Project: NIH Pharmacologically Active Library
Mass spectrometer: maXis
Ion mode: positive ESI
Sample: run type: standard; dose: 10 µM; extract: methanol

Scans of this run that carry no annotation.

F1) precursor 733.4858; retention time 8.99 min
150.0045 = 2076
165.1396 = 1637
169.0713 = 1550
188.0876 = 1783
235.1042 = 2808
279.0818 = 1871
297.0918 = 2076
362.9550 = 1959
372.8804 = 1550
449.2194 = 1783
497.2809 = 2339
509.2375 = 2164
561.3339 = 1813
562.3405 = 2076
621.3641 = 2661
673.4766 = 2925
731.5209 = 2135
733.4839 = 10000

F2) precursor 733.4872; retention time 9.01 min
188.0863 = 2081
223.1015 = 1619
235.0972 = 2109
251.1001 = 1503
261.0781 = 1503
297.0909 = 2485
394.3173 = 1589
451.2037 = 1821
505.2701 = 2399
510.2975 = 1676
561.3345 = 3555
673.4720 = 1619
675.3805 = 1705
730.4805 = 1532
730.8190 = 1648
730.9899 = 1532
731.1808 = 1619
733.4840 = 10000

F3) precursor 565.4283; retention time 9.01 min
158.9691 = 2754
184.8847 = 1541
226.9518 = 2590
227.1089 = 1573
251.0433 = 1509
263.1501 = 1705
282.2859 = 2328
283.2627 = 1672
297.1944 = 1770
381.2898 = 1541
441.3026 = 1509
461.3900 = 1541
461.5054 = 1738
490.3631 = 1705
519.3517 = 1509
537.9529 = 1836
563.3729 = 10000
565.4218 = 2262

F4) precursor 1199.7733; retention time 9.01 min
165.9543 = 1043
203.1459 = 1066
219.1799 = 2449
226.9589 = 1632
265.9527 = 1134
537.3996 = 2722
539.3968 = 1021
548.1052 = 1179
620.3009 = 1293
685.4549 = 1111
686.4199 = 1066
729.3173 = 1678
730.2830 = 1021
787.3693 = 1088
899.5966 = 1202
921.5884 = 1224
1197.7518 = 2427
1199.7704 = 10000

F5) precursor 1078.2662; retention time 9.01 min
221.0860 = 2267
226.9541 = 2029
281.0448 = 2101
285.0165 = 2291
287.9980 = 1647
299.0664 = 2148
301.0573 = 2817
302.0585 = 1837
355.0738 = 5942
356.0701 = 2386
357.0710 = 2291
358.0731 = 1862
359.0341 = 1957
361.0154 = 1479
371.1006 = 2101
375.0858 = 1909
486.3607 = 1575
1078.2616 = 10000

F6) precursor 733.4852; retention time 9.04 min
147.0862 = 2544
163.1078 = 3127
189.0909 = 3157
207.1014 = 2690
233.0782 = 2983
235.0981 = 2427
262.0929 = 1725
279.0846 = 3977
297.1008 = 1813
561.3419 = 2397
587.2737 = 1783
619.3113 = 5410
673.4713 = 3362
675.3458 = 2310
676.3879 = 1959
683.3002 = 1754
730.5171 = 3013
733.4866 = 10000

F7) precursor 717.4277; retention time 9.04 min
122.1001 = 1442
136.8714 = 1411
150.0580 = 1501
151.1122 = 4504
158.9710 = 1592
164.1185 = 1411
174.9362 = 1561
178.1332 = 1411
226.9489 = 2462
243.1316 = 1771
271.1524 = 1862
375.2397 = 1471
416.9389 = 1652
441.2152 = 1532
497.2820 = 10000
498.2841 = 2913
498.6839 = 1411
553.3853 = 2102

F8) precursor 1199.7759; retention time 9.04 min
219.1694 = 1962
220.1840 = 887
301.1326 = 1000
310.9860 = 773
329.9926 = 811
462.9005 = 1075
468.0963 = 830
511.8409 = 906
531.8494 = 773
537.3969 = 1528
686.4931 = 1094
843.4079 = 811
886.0793 = 830
921.5732 = 1660
1195.7000 = 868
1197.7495 = 2095
1198.2603 = 925
1199.7750 = 10000

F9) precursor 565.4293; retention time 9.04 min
86.0115 = 1180
108.0802 = 1153
129.0804 = 1367
158.0988 = 1421
184.8874 = 1180
226.9552 = 2037
301.1567 = 1287
310.3036 = 1957
312.2227 = 1260
341.2442 = 1180
363.0798 = 1180
493.2763 = 1287
500.1739 = 1207
522.3633 = 1663
523.3988 = 1823
525.4383 = 1448
563.3765 = 10000
565.4266 = 4370

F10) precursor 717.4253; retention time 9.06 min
151.1165 = 1322
316.1033 = 855
368.3056 = 840
375.2939 = 824
397.2757 = 1602
404.2440 = 886
441.2167 = 871
467.3218 = 980
495.0951 = 855
497.2782 = 10000
498.2829 = 4463
499.2980 = 1322
624.2187 = 917
714.4218 = 1011
714.4641 = 1089
714.5175 = 902
715.4900 = 840
717.4150 = 1648

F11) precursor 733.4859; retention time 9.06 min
189.0909 = 2130
207.1018 = 2469
226.9460 = 2130
235.0977 = 2993
251.0940 = 2161
279.0838 = 4136
353.1567 = 2469
413.1497 = 2469
561.3289 = 2686
619.3170 = 5063
621.3032 = 2469
621.3649 = 2161
673.4635 = 2715
674.4623 = 2500
675.3834 = 3765
676.3797 = 2314
731.5822 = 2686
733.4821 = 10000

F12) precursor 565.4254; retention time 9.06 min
64.8907 = 2532
123.1290 = 2227
151.0960 = 2271
226.9573 = 4497
256.1590 = 2489
256.2606 = 2052
282.2808 = 3232
371.2372 = 2402
372.1389 = 2052
497.2795 = 3494
504.4520 = 2096
523.4028 = 2883
525.4176 = 3799
562.4003 = 2227
562.6785 = 2445
563.3702 = 10000
563.5617 = 2096
565.4295 = 5894

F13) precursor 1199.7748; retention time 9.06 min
158.9690 = 786
219.1728 = 2142
219.2126 = 822
226.9531 = 1018
259.1698 = 768
313.1837 = 786
426.2769 = 928
499.7515 = 822
537.4102 = 1660
551.4517 = 964
731.4067 = 750
885.7541 = 857
886.5005 = 947
891.7587 = 768
921.5740 = 1000
1196.7751 = 1285
1197.7733 = 3232
1199.7700 = 10000

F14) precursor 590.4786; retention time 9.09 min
103.1087 = 3662
238.9048 = 3169
258.1761 = 2957
283.2969 = 2957
310.3021 = 2888
319.1714 = 2957
413.2733 = 2888
426.0755 = 3804
465.7955 = 2957
470.3426 = 4297
545.3552 = 2957
549.4073 = 10000
551.4397 = 4578
553.4157 = 2957
577.0933 = 2957
587.5380 = 5283
588.3915 = 3027
588.5475 = 3169

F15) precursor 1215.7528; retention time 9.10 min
207.0364 = 1265
215.0712 = 1322
225.0409 = 1350
226.9596 = 1581
263.2029 = 1724
265.9685 = 2471
306.9312 = 1178
313.1814 = 6724
314.1791 = 1293
355.0504 = 1581
359.0368 = 1293
371.1083 = 1178
401.9298 = 1466
553.3842 = 10000
554.3908 = 2815
840.7762 = 1350
937.6335 = 1207
1215.7451 = 7471

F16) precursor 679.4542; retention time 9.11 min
151.1301 = 2279
327.0751 = 3672
362.1548 = 2363
380.7729 = 2742
383.1443 = 3250
439.2006 = 3333
440.2064 = 3081
495.2643 = 6455
551.3132 = 2869
567.3329 = 2659
607.3981 = 2321
608.3895 = 3123
623.3945 = 2363
634.9346 = 2236
663.4360 = 2913
677.4229 = 2236
677.4562 = 3545
679.4550 = 10000

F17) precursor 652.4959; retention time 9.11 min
56.0423 = 4126
89.0709 = 3254
106.0681 = 3889
122.1002 = 10000
123.1001 = 3730
157.1017 = 3096
167.0894 = 3889
185.1147 = 4365
223.0866 = 3491
242.9329 = 3889
311.3158 = 4126
321.1512 = 3174
367.3013 = 4285
497.2668 = 3650
608.6427 = 3333
648.8566 = 3174
650.4070 = 3333
650.4492 = 6587

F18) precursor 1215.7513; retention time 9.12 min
174.9413 = 1925
179.8826 = 1622
213.1143 = 1622
226.9535 = 1660
239.0923 = 1622
263.2016 = 1698
301.0736 = 1736
313.1800 = 1698
314.1782 = 2000
331.9549 = 1812
407.7604 = 1887
497.2801 = 1962
553.3877 = 5244
554.3862 = 2678
566.8875 = 1736
1212.7711 = 1849
1213.7917 = 1849
1215.7399 = 10000

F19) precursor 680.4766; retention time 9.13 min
226.9447 = 5241
301.1669 = 3606
383.1439 = 4830
439.2055 = 8570
440.1973 = 4830
495.2681 = 5648
496.2725 = 9526
511.2690 = 4356
551.3240 = 8570
552.3240 = 4356
557.4747 = 4356
607.3892 = 10000
608.3954 = 6327
624.8296 = 4016
648.3447 = 3744
659.1022 = 3673
664.4601 = 3673
680.4676 = 8712

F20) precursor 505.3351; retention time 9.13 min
103.0520 = 1482
107.0831 = 1593
109.1047 = 1704
133.1068 = 1741
163.0721 = 1704
184.1276 = 1630
215.9390 = 1482
222.0444 = 1630
233.1532 = 1519
266.1676 = 1630
283.8026 = 1666
333.2289 = 1444
448.1858 = 1888
462.3821 = 1666
475.5013 = 1741
503.3772 = 1555
503.8346 = 1666
505.3377 = 10000

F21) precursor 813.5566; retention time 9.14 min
110.0591 = 1831
150.1287 = 1549
151.1229 = 1760
153.1112 = 1655
154.0979 = 1514
158.9671 = 1831
197.9711 = 1514
226.9569 = 1584
260.9175 = 1514
320.1535 = 1655
336.8394 = 1655
419.2464 = 1584
435.2528 = 1725
484.3790 = 1655
758.4390 = 1725
765.5097 = 1831
810.4347 = 2218
813.5635 = 10000

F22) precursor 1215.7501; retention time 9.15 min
226.9544 = 3577
313.1838 = 2932
330.2422 = 2371
359.0295 = 1768
362.9305 = 1982
449.3710 = 1897
498.9418 = 2069
546.8992 = 1853
553.3722 = 3923
554.4041 = 3232
555.3842 = 3103
655.9488 = 1810
759.9581 = 1940
787.0246 = 1982
895.9652 = 1940
1213.7074 = 2673
1213.9369 = 1897
1215.7415 = 10000

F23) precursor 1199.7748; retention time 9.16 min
90.9820 = 2952
158.9613 = 2952
160.9721 = 2568
226.9564 = 3333
393.8868 = 2568
437.7977 = 2678
537.4122 = 3989
538.3783 = 4099
685.4362 = 4043
729.2639 = 3826
753.4813 = 2350
886.6780 = 2678
906.5529 = 2405
921.5477 = 3552
1193.6558 = 2405
1195.7288 = 2788
1197.7623 = 7485
1199.7714 = 10000

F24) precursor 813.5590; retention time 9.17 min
122.0975 = 1272
129.9864 = 1243
149.1086 = 1300
226.9521 = 2832
242.9361 = 1532
365.2865 = 1300
434.8044 = 1214
503.3392 = 1359
517.1407 = 1445
530.2761 = 1300
535.4954 = 1359
550.3320 = 1648
757.5292 = 1473
772.4913 = 1243
801.3718 = 1214
810.7802 = 1214
811.5583 = 1214
813.5508 = 10000

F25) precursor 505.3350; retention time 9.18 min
144.8427 = 2957
149.0965 = 3391
151.0421 = 3826
156.0707 = 3740
169.1022 = 3303
177.8836 = 2869
189.0019 = 3479
287.1960 = 3303
299.8732 = 3564
338.2873 = 2957
413.2084 = 3740
413.4026 = 4175
426.3300 = 3044
451.2461 = 4956
454.4480 = 4175
490.4204 = 2957
503.3258 = 4260
505.3396 = 10000

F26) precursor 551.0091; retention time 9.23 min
95.0259 = 7310
115.9624 = 6284
117.9637 = 5640
120.9937 = 6025
180.9439 = 6284
186.9552 = 6284
189.0756 = 6284
203.9550 = 6025
227.9283 = 5898
229.9748 = 6797
247.9372 = 10000
270.9523 = 5513
282.1454 = 5513
422.2057 = 6665
460.9196 = 5898
508.1324 = 7178
549.3313 = 6665
549.4150 = 5640

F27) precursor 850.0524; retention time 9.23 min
117.0916 = 3420
120.0716 = 3093
128.0107 = 3684
171.9976 = 3420
188.1081 = 2830
219.9821 = 3816
233.8161 = 3157
254.8765 = 3750
329.2408 = 2896
339.0489 = 2632
354.7392 = 2632
407.2662 = 2764
451.9521 = 2698
570.7274 = 2830
685.4157 = 3882
760.6653 = 3486
796.6680 = 2896
807.9969 = 10000

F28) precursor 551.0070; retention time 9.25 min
115.9651 = 6504
117.9607 = 8535
149.9483 = 4473
155.9837 = 4065
166.0286 = 3416
166.9634 = 3416
168.9340 = 3416
184.9659 = 3333
226.9557 = 4065
227.1389 = 4553
229.9227 = 10000
255.2136 = 3660
313.1799 = 3416
353.8479 = 3416
395.8603 = 4473
431.9456 = 4146
506.9894 = 4309
507.8816 = 5449

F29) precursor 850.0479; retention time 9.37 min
173.9871 = 1660
192.9570 = 1892
214.9149 = 1815
216.9522 = 2201
234.9619 = 1892
244.1070 = 1930
256.9749 = 1815
385.8542 = 1699
452.9642 = 1660
600.7048 = 1815
647.8839 = 2471
648.2031 = 1660
655.9954 = 1583
675.9711 = 2896
740.8784 = 1776
807.9957 = 10000
809.0083 = 3591
841.1229 = 1583

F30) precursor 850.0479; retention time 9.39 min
158.9256 = 3164
237.9612 = 2485
256.1970 = 2769
258.9728 = 2825
339.9402 = 2542
409.9418 = 2485
543.9789 = 2825
583.9714 = 2712
612.3706 = 3164
628.7314 = 2485
655.9944 = 2656
676.0101 = 2485
689.6724 = 2993
725.9029 = 2598
766.1593 = 2825
807.7679 = 2485
808.0009 = 10000
809.0005 = 3503
